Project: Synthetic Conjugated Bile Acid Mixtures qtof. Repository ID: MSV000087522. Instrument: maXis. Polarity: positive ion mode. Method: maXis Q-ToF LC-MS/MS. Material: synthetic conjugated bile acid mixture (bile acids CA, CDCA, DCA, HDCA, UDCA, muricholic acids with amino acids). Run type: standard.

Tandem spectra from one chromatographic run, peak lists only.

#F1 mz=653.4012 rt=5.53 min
{"mz": [219.1371, 155.0846, 156.1051, 173.0928, 84.0792, 220.1372, 355.2657, 337.2483, 128.0717, 133.0999, 499.2613, 495.3323, 624.3246, 110.0683, 121.0667, 148.0599, 206.1013, 325.9719, 651.3004, 488.3230, 201.1256, 376.1906, 340.4065, 117.0653, 148.0459, 204.0533, 205.1192, 243.9448], "I": [9999, 1666, 1319, 1189, 964, 937, 486, 460, 417, 365, 356, 338, 330, 321, 304, 295, 286, 278, 278, 269, 260, 260, 252, 243, 243, 243, 243, 243]}

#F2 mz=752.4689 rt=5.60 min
{"mz": [132.1025, 486.3605, 205.1215, 337.2549, 468.3472, 469.3537, 86.0945, 84.0808, 159.1161, 187.1092, 219.1395, 487.3655, 669.3353, 173.0912, 509.3357, 573.3872, 227.1460, 355.2801, 364.1342, 240.1784, 527.3487, 155.0852, 241.1589, 364.1053, 592.4146, 441.3591, 510.3367, 206.1203], "I": [9999, 6606, 6542, 5341, 5000, 4011, 3210, 2561, 2561, 2469, 2469, 2346, 2191, 2160, 1914, 1852, 1789, 1605, 1605, 1573, 1573, 1482, 1482, 1420, 1389, 1266, 1266, 1235]}

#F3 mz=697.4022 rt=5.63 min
{"mz": [166.0873, 120.0803, 337.2575, 91.0566, 504.3366, 628.3155, 520.3392, 319.2336, 521.3439, 121.0865, 338.2648, 167.0912, 502.3450, 638.3542, 207.1125, 474.3401, 237.1770, 252.1865, 355.2675, 635.3506, 443.2825, 465.3112, 173.1358, 503.3315, 197.1424, 156.1075, 177.1309, 244.1766], "I": [9999, 3259, 2383, 1262, 1242, 1202, 1181, 1059, 998, 937, 937, 917, 917, 896, 835, 815, 794, 794, 794, 794, 774, 774, 754, 754, 733, 693, 672, 672]}

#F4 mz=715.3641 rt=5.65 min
{"mz": [150.0590, 504.3171, 104.0515, 456.3084, 337.2529, 486.2976, 338.1843, 339.2626, 355.2669, 560.3221, 338.2613, 255.9777, 161.1360, 487.3130, 133.0296, 232.0522, 176.0757, 505.3188, 330.2159, 199.1491, 155.0819, 185.1293, 227.1444, 458.3173, 204.0575, 278.9922, 653.3729, 201.1291], "I": [9999, 3947, 3200, 2346, 2159, 2107, 1974, 1813, 1813, 1733, 1680, 1546, 1466, 1440, 1360, 1306, 1280, 1280, 1227, 1147, 1120, 1120, 1120, 1120, 1040, 987, 960, 933]}

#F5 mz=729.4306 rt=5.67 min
{"mz": [182.0829, 136.0773, 165.0565, 337.2614, 536.3408, 518.3230, 355.2796, 296.1205, 519.3393, 537.3295, 80.9459, 183.0889, 120.0839, 216.9240, 610.3564, 239.1837, 522.7001, 200.1568, 327.2723, 138.0621, 200.9551, 175.1557, 667.5059, 353.2436, 149.1053, 124.0475, 173.1315, 226.9501], "I": [9999, 4421, 4165, 2431, 2325, 2203, 866, 775, 760, 760, 714, 714, 684, 654, 638, 623, 623, 608, 608, 593, 562, 547, 547, 532, 517, 501, 501, 501]}

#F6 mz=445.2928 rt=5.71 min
{"mz": [445.2923, 182.0965, 274.1586, 109.0999, 255.1774, 145.1024, 403.6835, 107.0913, 160.0879, 177.1276, 443.0712, 237.1244, 303.0099, 102.1273, 117.0682, 158.9678, 409.1492, 241.1635, 443.2815, 197.1362, 311.2352, 363.1808, 135.1195, 184.1204, 425.2863, 161.1326, 254.2155, 121.0626], "I": [9999, 1058, 1005, 979, 979, 900, 900, 873, 846, 846, 846, 820, 793, 767, 767, 767, 741, 714, 714, 688, 688, 688, 662, 662, 635, 608, 608, 555]}

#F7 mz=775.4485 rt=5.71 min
{"mz": [228.0996, 600.3625, 775.4521, 582.3518, 445.2870, 599.3663, 182.0973, 601.3703, 564.3472, 110.0707, 583.3791, 209.0803, 216.9258, 446.3029, 602.3780, 229.1061, 566.3333, 161.1375, 184.1141, 600.3117, 599.3203, 773.4192, 345.2918, 358.0007, 357.1579, 133.0677, 677.2383, 740.4491], "I": [9999, 6630, 2241, 1789, 1658, 1628, 1467, 1125, 985, 864, 824, 744, 663, 633, 633, 613, 522, 442, 442, 442, 412, 412, 382, 382, 372, 362, 352, 352]}

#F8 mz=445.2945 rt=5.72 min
{"mz": [445.2968, 147.1175, 337.2567, 177.1279, 95.0849, 243.1796, 132.1039, 369.2790, 165.1180, 138.1005, 105.0728, 161.1292, 173.0920, 194.1184, 227.1823, 160.1220, 406.7608, 292.2810, 133.1002, 319.2444, 406.2683, 212.0631, 358.2805, 443.2470, 144.1303, 213.1627, 355.2666, 249.1115], "I": [9999, 800, 525, 500, 458, 383, 375, 375, 342, 308, 300, 300, 283, 275, 275, 267, 267, 258, 250, 250, 250, 242, 242, 242, 233, 233, 225, 217]}

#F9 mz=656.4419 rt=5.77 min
{"mz": [445.2938, 446.2962, 653.4344, 653.9423, 387.2924, 447.3000, 369.2772, 433.2797, 424.2752, 337.2595, 460.7990, 443.2840, 232.0592, 654.4274, 461.3046, 433.7765, 415.2704, 476.2895, 234.0736, 118.0865, 460.3005, 309.2504, 424.7747, 443.2474, 227.1459, 152.0814, 447.1483, 235.1013], "I": [9999, 3403, 2245, 1064, 778, 739, 684, 651, 441, 436, 436, 430, 402, 386, 375, 348, 314, 309, 298, 287, 270, 265, 265, 265, 254, 226, 226, 210]}

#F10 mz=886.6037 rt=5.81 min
{"mz": [442.2974, 337.2547, 460.3057, 424.2873, 814.5530, 443.2976, 106.0494, 444.3094, 461.3104, 796.5724, 319.2432, 815.5756, 338.2575, 355.2664, 797.5516, 425.2867, 850.5717, 323.2385, 440.2820, 336.2476, 833.5809, 355.1934, 414.3088, 339.2738, 462.3121, 335.2456, 458.2735, 834.5373], "I": [9999, 5004, 4509, 2153, 2014, 1963, 1684, 1355, 1349, 1121, 1070, 962, 855, 747, 741, 722, 608, 570, 475, 431, 393, 380, 373, 367, 355, 348, 348, 348]}

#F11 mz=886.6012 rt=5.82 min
{"mz": [442.2965, 337.2551, 460.3080, 814.5609, 443.2966, 355.2660, 796.5549, 319.2428, 461.3118, 815.5663, 338.2585, 106.0495, 424.2836, 833.5811, 797.5519, 444.3042, 478.3169, 832.5714, 335.2384, 445.3208, 159.1196, 462.3195, 850.5753, 356.2687, 414.3058, 798.5594, 440.2822, 185.1346], "I": [9999, 5683, 5405, 2912, 2250, 1826, 1824, 1654, 1589, 1466, 1359, 1339, 904, 845, 837, 626, 612, 592, 510, 488, 479, 474, 448, 445, 440, 437, 417, 395]}

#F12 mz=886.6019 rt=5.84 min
{"mz": [442.2975, 337.2550, 460.3057, 443.3007, 814.5591, 796.5515, 106.0499, 355.2659, 319.2442, 815.5653, 424.2841, 338.2570, 797.5500, 461.3118, 444.3064, 816.5677, 462.3154, 850.5850, 142.0510, 356.2722, 832.5652, 414.3015, 335.2394, 833.5734, 159.1180, 478.3134, 445.3086, 161.1340], "I": [9999, 5205, 4553, 2744, 2302, 1689, 1643, 1461, 1280, 1268, 1261, 1153, 1058, 934, 898, 452, 451, 435, 429, 424, 399, 384, 358, 351, 326, 310, 308, 290]}
